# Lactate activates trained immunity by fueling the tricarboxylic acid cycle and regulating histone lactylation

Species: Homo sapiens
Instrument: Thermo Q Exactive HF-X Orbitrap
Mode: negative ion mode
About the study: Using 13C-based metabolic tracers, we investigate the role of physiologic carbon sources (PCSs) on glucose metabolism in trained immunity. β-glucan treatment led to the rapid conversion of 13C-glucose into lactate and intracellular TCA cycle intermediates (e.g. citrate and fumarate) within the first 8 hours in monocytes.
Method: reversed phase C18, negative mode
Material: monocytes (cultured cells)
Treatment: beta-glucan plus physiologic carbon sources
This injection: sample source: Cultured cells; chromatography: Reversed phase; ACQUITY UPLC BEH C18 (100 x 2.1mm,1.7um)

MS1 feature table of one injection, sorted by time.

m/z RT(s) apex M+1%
171.008 65 8.6e3 -
93.035 65 8.5e3 -
234.956 65 8.4e3 -
266.034 65 8.0e3 -
144.031 65 7.5e3 -
283.069 66 4.5e4 -
244.119 66 2.1e4 -
258.146 66 1.6e4 -
244.131 66 1.5e4 -
328.035 66 1.2e4 -
203.057 66 1.0e4 -
245.115 66 8.9e3 -
108.021 68 1.9e5 3
325.042 68 6.9e4 -
372.063 68 6.5e4 -
303.060 68 6.4e4 10
341.016 68 4.8e4 15
386.078 68 4.5e4 -
362.078 68 3.6e4 -
223.076 68 3.5e4 -
265.007 68 2.2e4 -
167.057 68 1.7e4 -
296.957 68 1.4e4 -
280.984 68 1.4e4 -
419.107 68 1.1e4 -
145.942 68 7.7e3 -
133.015 68 1.5e5 -
197.032 68 2.3e4 -
159.982 68 1.0e4 -
249.003 68 9.8e3 -
208.065 68 9.5e3 -
270.985 68 8.7e3 -
183.016 69 1.5e4 -
75.009 70 1.2e5 -
134.110 70 5.7e4 -
150.019 70 2.5e4 -
130.096 70 1.4e4 -
382.046 70 9.4e3 -
241.083 70 8.1e3 -
130.079 70 8.0e3 -
94.981 71 6.5e4 -
131.085 71 1.5e4 -
276.091 71 1.0e4 -
218.109 71 9.2e3 -
181.051 71 1.0e5 8
222.045 71 2.7e4 -
132.092 71 1.6e4 -
246.018 71 9.6e3 -
172.958 72 7.7e4 -
202.018 72 3.8e4 -
395.096 72 1.5e4 -
264.066 72 8.9e3 -
280.086 72 8.0e3 -
192.034 72 7.8e3 -
198.075 72 7.7e3 -
176.039 73 2.9e4 -
130.085 73 2.4e4 -
131.072 73 7.4e3 -
102.949 74 5.0e4 -
260.045 74 1.1e4 -
165.020 74 8.5e3 -
284.045 75 2.2e4 -
361.107 75 1.1e4 -
152.035 75 9.7e3 -
258.135 75 3.4e4 -
200.057 75 1.9e4 -
478.114 75 1.4e4 -
368.078 76 2.6e4 -
454.114 76 2.0e4 16
110.025 76 1.9e4 -
370.975 76 1.3e4 -
289.068 77 1.0e5 12
464.098 77 3.8e4 20
169.087 77 1.1e4 -
374.158 77 7.3e3 -
462.174 78 2.2e4 31
262.039 78 8.3e3 -
96.970 79 1.3e5 -
281.099 79 5.2e4 13
276.018 79 2.8e4 -
206.013 80 1.5e4 -
88.041 81 8.9e4 -
78.959 82 2.8e4 -
258.183 82 8.0e3 -
208.065 83 1.6e4 -
126.905 83 1.5e5 -
167.057 83 1.5e4 -
346.056 83 9.2e3 -
75.009 84 1.3e5 -
169.992 84 1.1e4 -
126.002 85 1.5e4 -
190.929 85 1.3e5 5
268.050 85 4.7e4 11
231.135 85 2.9e4 -
217.120 85 2.7e4 -
478.126 85 2.2e4 -
326.112 85 1.6e4 -
208.065 85 1.6e4 -
384.010 85 1.2e4 -
150.023 85 7.5e3 -
264.091 85 7.3e3 -
429.156 86 2.6e4 -
122.976 86 2.0e4 -
102.949 87 5.6e4 -
112.052 87 1.3e5 -
167.057 88 1.4e4 -
267.065 88 9.7e3 -
88.041 89 9.0e4 -
102.949 89 5.7e4 -
254.080 89 5.7e4 9
144.944 89 1.3e4 -
219.101 89 1.2e4 -
322.078 90 9.5e4 9
437.215 90 6.6e4 22
321.081 90 2.3e4 -
445.201 90 8.3e3 -
392.069 91 1.9e4 -
173.082 91 1.8e4 -
164.837 91 9.0e3 -
345.974 91 8.3e3 -
245.087 91 7.6e3 -
96.970 92 9.0e4 -
218.109 92 1.9e4 -
218.098 92 1.8e4 -
400.055 92 1.7e4 -
343.977 92 9.5e3 -
112.052 92 1.1e5 -
486.185 92 2.3e4 23
218.111 93 1.5e4 -
245.013 94 3.1e4 -
167.057 94 1.5e4 -
267.066 94 9.4e3 -
96.970 95 8.3e4 -
246.018 95 1.1e4 -
126.905 96 1.4e5 -
112.052 96 1.2e5 -
231.932 96 5.4e4 -
166.051 97 1.9e4 -
238.040 97 1.2e4 -
236.988 97 8.4e3 -
234.873 98 6.6e4 -
187.942 98 3.0e4 -
232.932 98 8.2e3 -
218.964 98 3.1e4 -
222.045 98 1.9e4 -
167.057 98 1.4e4 -
140.987 99 6.0e4 -
112.052 100 1.1e5 -
240.871 100 1.1e5 -
201.125 100 5.4e4 12
239.872 100 4.3e4 -
168.067 100 2.5e4 -
336.899 100 1.4e4 -
188.003 100 1.1e4 -
128.018 100 1.0e4 -
151.062 100 8.1e3 -
237.872 101 7.1e4 -
236.871 101 4.1e4 -
288.986 101 1.8e4 -
126.004 101 1.3e4 -
110.976 101 9.4e3 -
275.024 102 1.5e4 -
232.925 102 1.3e4 -
224.057 102 9.6e3 -
188.934 102 9.6e3 -
330.920 102 8.8e3 -
197.958 102 7.7e3 -
198.955 103 2.7e4 -
267.065 103 1.6e4 -
135.032 103 4.7e4 -
242.873 103 4.1e4 -
217.066 103 9.3e3 -
187.109 104 5.1e4 -
214.950 104 1.3e4 -
263.044 105 1.7e4 -
261.154 105 9.9e3 -
270.976 105 2.2e4 -
226.040 105 7.5e3 -
194.050 106 5.0e4 -
208.029 106 3.8e4 9
276.932 106 1.5e4 -
299.064 106 1.4e4 -
227.068 106 1.3e4 -
125.036 106 1.9e4 -
258.921 106 1.3e4 -
174.041 106 1.1e4 -
145.015 106 9.1e3 -
119.037 107 4.0e4 -
170.024 108 1.3e4 -
208.935 109 7.5e4 -
210.932 109 3.0e4 -
303.051 110 2.0e5 -
325.108 110 1.0e5 -
238.870 110 8.1e4 -
140.987 110 6.0e4 -
246.045 110 4.4e4 12
392.089 110 4.0e4 -
262.130 110 3.8e4 13
145.051 110 2.5e4 -
191.020 110 2.5e4 -
